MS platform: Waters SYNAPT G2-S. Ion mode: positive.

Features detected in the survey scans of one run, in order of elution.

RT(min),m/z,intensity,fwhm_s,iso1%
4.02,166.086,8.7e2,5,-
4.02,357.087,7.5e2,12,-
4.02,285.152,3.9e2,6,-
4.04,325.175,5.9e3,5,17
4.04,135.117,2.5e3,5,-
4.04,392.227,2.2e3,5,-
4.04,413.154,2.0e3,4,-
4.04,307.165,1.8e3,6,-
4.04,177.128,1.2e3,5,-
4.04,224.128,1.1e3,4,-
4.04,219.136,9.3e2,6,-
4.04,347.157,8.7e2,5,-
4.04,428.136,7.5e2,6,-
4.04,149.133,5.8e2,8,-
4.04,107.086,5.1e2,6,-
4.04,133.101,5.1e2,8,-
4.04,159.117,4.3e2,5,-
4.04,139.076,3.6e2,5,-
4.04,290.137,3.2e2,9,-
4.07,264.121,1.8e3,4,-
4.07,444.222,1.6e3,5,-
4.07,265.144,1.3e3,5,-
4.07,449.177,1.1e3,4,-
4.07,149.098,1.1e3,6,-
4.07,165.091,9.2e2,6,-
4.07,137.096,8.4e2,7,-
4.07,247.133,7.5e2,5,-
4.07,426.175,7.4e2,6,-
4.07,267.121,7.3e2,6,-
4.07,223.134,7.1e2,6,-
4.07,249.112,6.9e2,9,-
4.07,258.171,6.1e2,4,-
4.07,297.143,6.1e2,11,-
4.07,151.076,5.1e2,8,-
4.07,179.067,4.6e2,7,-
4.07,205.122,4.5e2,10,-
4.07,223.093,4.0e2,5,-
4.07,368.207,3.7e2,6,-
4.07,121.101,3.7e2,6,-
4.08,207.065,1.4e3,5,-
4.08,209.117,3.5e2,4,-
4.08,299.091,3.3e2,3,-
4.08,231.101,3.2e2,7,-
4.10,347.113,8.3e2,7,-
4.10,463.086,7.2e2,6,-
4.10,287.055,3.3e2,9,-
4.12,261.112,7.7e2,5,-
4.12,252.159,5.5e2,8,-
4.12,485.118,5.2e2,8,-
4.12,270.170,5.2e2,4,-
4.12,243.101,5.0e2,4,-
4.12,280.098,3.5e2,47,-
4.14,177.164,7.1e2,5,-
4.14,309.087,5.7e2,4,-
4.14,411.200,5.5e2,4,-
4.14,220.169,5.0e2,5,-
4.14,460.216,4.3e2,4,-
4.15,325.150,2.3e3,5,25
4.15,229.122,1.4e3,5,-
4.17,341.243,1.5e3,5,-
4.17,231.076,1.5e3,5,-
4.17,308.146,1.1e3,5,-
4.17,240.159,9.5e2,6,-
4.17,171.149,7.4e2,6,-
4.17,268.154,6.4e2,8,-
4.17,323.233,5.4e2,5,-
4.17,177.948,4.0e2,28,-
4.17,411.161,3.3e2,4,-
4.17,105.070,3.3e2,16,-
4.19,113.964,6.3e2,93,-
4.19,233.078,4.8e2,15,-
4.19,280.151,4.7e2,5,-
4.19,149.060,4.4e2,6,-
4.19,407.087,3.7e2,5,-
4.20,279.079,5.6e2,5,-
4.20,151.112,4.0e2,6,-
4.20,175.148,3.8e2,16,-
4.20,250.145,3.7e2,8,-
4.20,254.175,3.7e2,5,-
4.22,372.238,2.4e3,9,20
4.24,251.163,5.1e2,8,-
4.24,264.121,3.9e2,4,-
4.26,223.095,3.5e2,6,-
4.26,198.113,3.4e2,3,-
4.26,224.128,3.3e2,7,-
4.29,191.143,1.9e3,6,9
4.29,485.189,8.0e2,5,-
4.29,196.954,7.6e2,70,-
4.29,394.222,7.0e2,5,-
4.29,209.153,6.3e2,8,-
4.29,173.133,6.2e2,8,21
4.29,423.140,5.5e2,5,-
4.29,187.114,3.2e2,6,-
4.31,407.167,2.4e3,6,11
4.31,367.173,5.4e2,5,-
4.31,270.170,4.2e2,5,-
4.31,385.185,3.8e2,10,-
4.31,135.081,3.6e2,5,-
4.31,109.065,3.3e2,8,-
4.34,335.022,5.6e3,26,-
4.34,308.147,1.3e3,5,21
4.34,237.147,8.6e2,6,15
4.34,372.969,7.2e2,11,-
4.34,301.070,7.0e2,6,-
4.34,268.157,6.4e2,7,-
4.34,136.922,6.0e2,30,-
4.34,167.106,5.0e2,5,-
4.34,207.101,4.2e2,14,-
4.34,130.049,3.8e2,7,-
4.34,261.112,3.8e2,6,-
4.34,337.019,3.7e2,16,-
4.34,145.100,3.2e2,11,-
4.35,379.141,3.5e2,3,-
4.37,299.127,7.9e2,5,-
4.37,195.102,3.7e2,8,-
4.39,336.025,1.0e3,24,-
4.39,268.154,6.0e2,8,-
4.39,170.060,5.8e2,5,-
4.39,357.004,5.6e2,11,-
4.39,281.119,5.5e2,5,-
4.39,581.668,3.2e2,5,-
4.42,259.097,1.4e3,5,-
4.42,107.049,6.0e2,5,-
4.42,497.068,4.3e2,5,-
4.44,299.055,5.0e3,5,18
4.44,475.088,3.2e2,4,-
4.47,271.060,1.2e3,35,24
4.47,299.092,6.5e2,5,-
4.47,357.005,4.8e2,16,-
4.47,223.095,4.2e2,6,-
4.47,245.076,3.9e2,5,-
4.49,325.212,1.5e3,5,-
4.49,239.059,1.5e3,4,-
4.49,277.047,1.5e3,5,15
4.49,364.139,1.2e3,5,-
4.49,372.237,1.0e3,5,26
4.49,351.017,7.9e2,28,-
4.49,236.110,5.6e2,6,-
4.49,165.091,5.5e2,6,-
4.49,337.024,4.4e2,16,-
4.49,247.132,3.4e2,6,-
4.49,339.018,3.4e2,6,-
4.51,412.142,4.2e3,5,22
4.51,458.201,1.1e3,4,-
4.51,396.110,6.3e2,4,-
4.51,265.143,6.3e2,7,-
4.51,188.107,6.2e2,7,-
4.51,199.076,4.7e2,4,-
4.51,173.084,4.2e2,4,-
4.51,151.075,3.4e2,7,-
4.52,257.081,3.8e3,4,19
4.52,390.121,1.3e3,5,23
4.52,395.077,5.8e2,5,-
4.52,197.061,4.0e2,4,-
4.52,123.044,3.5e2,4,-
4.52,149.096,3.5e2,12,-
4.56,195.102,4.3e2,5,-
4.58,232.989,3.7e2,9,-
4.60,226.144,1.6e3,5,-
4.60,406.185,1.5e3,6,-
4.60,266.137,9.0e2,6,-
4.60,232.180,7.4e2,5,-
4.60,390.156,5.1e2,5,-
4.60,376.216,4.7e2,7,-
4.60,198.149,3.3e2,5,-
4.64,150.091,9.2e2,6,-
4.64,168.103,4.9e2,4,-
4.66,253.177,3.4e2,5,-
4.69,285.076,1.7e3,6,-
4.71,269.081,6.5e3,5,16
4.71,200.128,4.2e3,5,17
4.71,467.093,1.2e3,5,-
4.71,125.096,7.8e2,6,-
4.71,238.075,6.6e2,7,-
4.71,193.158,5.9e2,4,17
4.71,222.112,5.1e2,7,-
4.71,233.153,4.9e2,4,-
4.71,409.182,4.3e2,4,-
4.71,345.188,3.6e2,6,-
4.72,192.048,7.9e2,5,-
4.72,399.162,7.1e2,4,-
4.72,175.147,6.7e2,6,-
4.72,298.107,5.6e2,5,-
4.72,201.148,5.4e2,4,-
4.72,193.160,4.5e2,8,23
4.72,147.117,3.7e2,6,-
4.74,222.108,4.5e2,7,-
4.74,141.958,3.3e2,31,-
4.78,253.155,1.3e3,5,-
4.78,239.059,1.3e3,4,-
4.78,299.091,6.0e2,4,-
4.79,327.122,1.0e3,5,-
4.79,249.147,4.6e2,4,-
4.79,223.094,4.4e2,5,-
4.84,149.060,5.7e2,6,-
4.84,233.080,3.3e2,7,-
4.87,286.202,8.3e2,6,-
4.89,237.149,4.1e2,7,-
4.89,214.918,3.9e2,20,-
4.89,233.118,3.9e2,8,-
